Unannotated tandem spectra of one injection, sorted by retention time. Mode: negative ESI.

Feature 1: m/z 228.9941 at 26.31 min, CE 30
112.9845 -> 100.00
182.9878 -> 43.87
68.9947 -> 12.24
132.9909 -> 9.54
224.2370 -> 4.75
192.2450 -> 4.71

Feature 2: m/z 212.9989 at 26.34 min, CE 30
168.9886 -> 100.00
141.8940 -> 12.12
166.9927 -> 12.05
118.8939 -> 11.83
112.9845 -> 10.74
59.9613 -> 5.16

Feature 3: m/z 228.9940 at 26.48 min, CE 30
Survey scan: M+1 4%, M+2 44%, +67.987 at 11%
112.9844 -> 100.00
182.9877 -> 47.53
215.1025 -> 9.88
68.9946 -> 6.96
53.0190 -> 5.49
136.0579 -> 4.89
215.1126 -> 4.82
175.2105 -> 4.56
219.8411 -> 4.40
53.0151 -> 4.37
75.0011 -> 4.33
61.0663 -> 4.21
182.1535 -> 4.19
63.9335 -> 3.92
69.1014 -> 3.81

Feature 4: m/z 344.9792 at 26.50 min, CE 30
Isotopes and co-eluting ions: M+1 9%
280.9831 -> 100.00
295.2899 -> 49.07
80.1031 -> 47.27
88.9083 -> 46.19
52.0524 -> 44.53

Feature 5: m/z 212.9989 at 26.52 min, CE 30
168.9885 -> 100.00
118.8943 -> 10.34
166.9928 -> 10.25
112.9846 -> 8.40
141.8942 -> 7.59
121.8749 -> 4.66
118.9233 -> 4.61
60.0068 -> 4.32
150.9447 -> 4.05
150.8873 -> 3.90

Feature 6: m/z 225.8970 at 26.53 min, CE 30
214.6511 -> 100.00
53.6948 -> 35.50
117.3116 -> 33.84
59.5064 -> 31.67
140.7943 -> 27.56
81.0789 -> 26.90
175.5904 -> 25.88
84.6382 -> 25.76
76.4347 -> 25.29
83.0510 -> 24.78
86.3781 -> 24.65
52.9323 -> 23.62
95.7717 -> 23.25
82.5208 -> 23.14
72.2544 -> 22.96
59.1387 -> 22.64

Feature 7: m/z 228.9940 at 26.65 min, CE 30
112.9844 -> 100.00
182.9879 -> 49.80
68.9946 -> 9.11
132.9906 -> 8.70
168.8974 -> 5.26
161.0091 -> 4.61
165.8074 -> 4.39
149.0425 -> 4.30
61.9430 -> 4.02

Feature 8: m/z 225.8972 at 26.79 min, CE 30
214.5081 -> 100.00
197.3431 -> 39.72
105.7655 -> 35.11
69.0765 -> 34.30
197.2999 -> 34.11
182.3967 -> 32.59

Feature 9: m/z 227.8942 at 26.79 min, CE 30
214.6566 -> 100.00
98.9446 -> 35.64
159.9787 -> 34.74
56.7741 -> 32.06
135.0042 -> 30.62
147.2628 -> 30.49
67.4469 -> 29.83
141.2718 -> 28.52
56.4265 -> 28.17
95.2575 -> 27.69
50.6783 -> 26.98
72.3400 -> 26.42
57.8109 -> 25.54
97.4384 -> 24.77
75.6259 -> 24.60
86.5828 -> 24.39
68.4641 -> 23.40

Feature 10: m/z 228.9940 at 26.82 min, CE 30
112.9845 -> 100.00
182.9879 -> 61.33
68.9945 -> 8.67
123.1645 -> 4.71
66.8822 -> 4.39
54.0605 -> 4.17
170.0015 -> 3.91
198.0889 -> 3.88

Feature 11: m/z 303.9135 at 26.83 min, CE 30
212.2313 -> 100.00
212.2442 -> 78.61
220.8999 -> 31.35
88.9638 -> 26.73
269.0772 -> 25.02
300.0039 -> 24.35
253.2981 -> 23.83
68.9262 -> 22.71
185.2166 -> 22.24
80.8922 -> 21.61

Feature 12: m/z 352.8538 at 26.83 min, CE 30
148.9561 -> 100.00
131.9617 -> 88.57
99.1241 -> 86.52
302.8271 -> 79.54
256.7499 -> 77.44
172.2078 -> 77.25
279.7609 -> 76.46
70.0488 -> 75.98
206.8983 -> 75.39
112.8553 -> 73.54
60.0755 -> 70.85
87.9233 -> 70.70
325.0996 -> 70.12
195.2217 -> 69.68
286.8089 -> 68.51
294.0161 -> 66.99
119.0996 -> 64.50

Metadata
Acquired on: Thermo Q Exactive HF-X Orbitrap
Study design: Hep3B liver cells expressing wild type or I148M mutant PNPLA3 were grown with or without oleic acid to study effects on the cellular lipidome. The design crosses genotype with oleic acid supplementation, with three biological replicates and technical injections each.
Method: data-dependent MS2, negative mode
Run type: pooled QC
Sample: chromatography: Reversed phase; Thermo Accucore C30 (150 x 2.1mm,2.6um); material: Hep3B Cells
Data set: Hep3B PNPLA3 wild type and PNPLA3(I148M) lipidomics
